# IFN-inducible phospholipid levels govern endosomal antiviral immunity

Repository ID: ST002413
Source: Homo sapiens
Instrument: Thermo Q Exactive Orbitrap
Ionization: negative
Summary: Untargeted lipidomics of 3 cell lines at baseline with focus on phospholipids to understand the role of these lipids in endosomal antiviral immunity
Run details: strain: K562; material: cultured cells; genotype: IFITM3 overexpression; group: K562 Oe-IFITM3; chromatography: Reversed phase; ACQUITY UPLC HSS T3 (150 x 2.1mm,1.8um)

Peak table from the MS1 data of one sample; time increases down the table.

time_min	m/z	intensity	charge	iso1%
5.09	282.959	4.0e3	-	-
5.10	215.094	4.0e3	-	-
5.11	228.169	4.2e3	-	-
5.11	208.825	3.8e3	-	-
5.12	186.122	4.1e3	-	-
5.12	398.983	3.9e3	-	-
5.13	150.067	2.4e4	-	-
5.13	248.141	5.2e3	-	-
5.14	229.110	5.7e3	-	-
5.14	188.083	4.5e3	-	-
5.14	451.309	4.1e3	-	-
5.16	271.942	9.3e3	-	-
5.16	1281.001	4.0e3	-	-
5.16	211.063	4.5e3	-	-
5.16	200.137	4.3e3	-	-
5.17	398.983	4.0e3	-	-
5.19	275.170	8.7e3	-	-
5.19	366.995	3.9e3	-	-
5.20	208.940	4.5e3	-	-
5.21	296.232	3.8e3	-	-
5.23	232.966	4.1e3	-	-
5.25	150.056	4.6e3	-	-
5.25	212.104	3.8e3	-	-
5.26	150.067	1.8e4	-	-
5.26	295.229	1.5e4	-	-
5.26	391.023	6.4e3	-	-
5.26	222.125	4.7e3	-	-
5.26	367.359	4.7e3	-	-
5.26	331.001	3.8e3	-	-
5.27	275.170	1.1e4	-	-
5.27	246.982	6.1e3	-	-
5.27	293.214	4.9e3	-	-
5.27	236.105	4.9e3	-	-
5.27	193.098	4.4e3	-	-
5.27	203.094	3.9e3	-	-
5.28	399.982	4.5e3	-	-
5.28	256.847	4.3e3	-	-
5.28	152.082	4.0e3	-	-
5.28	248.141	4.0e3	-	-
5.29	237.975	4.2e3	-	-
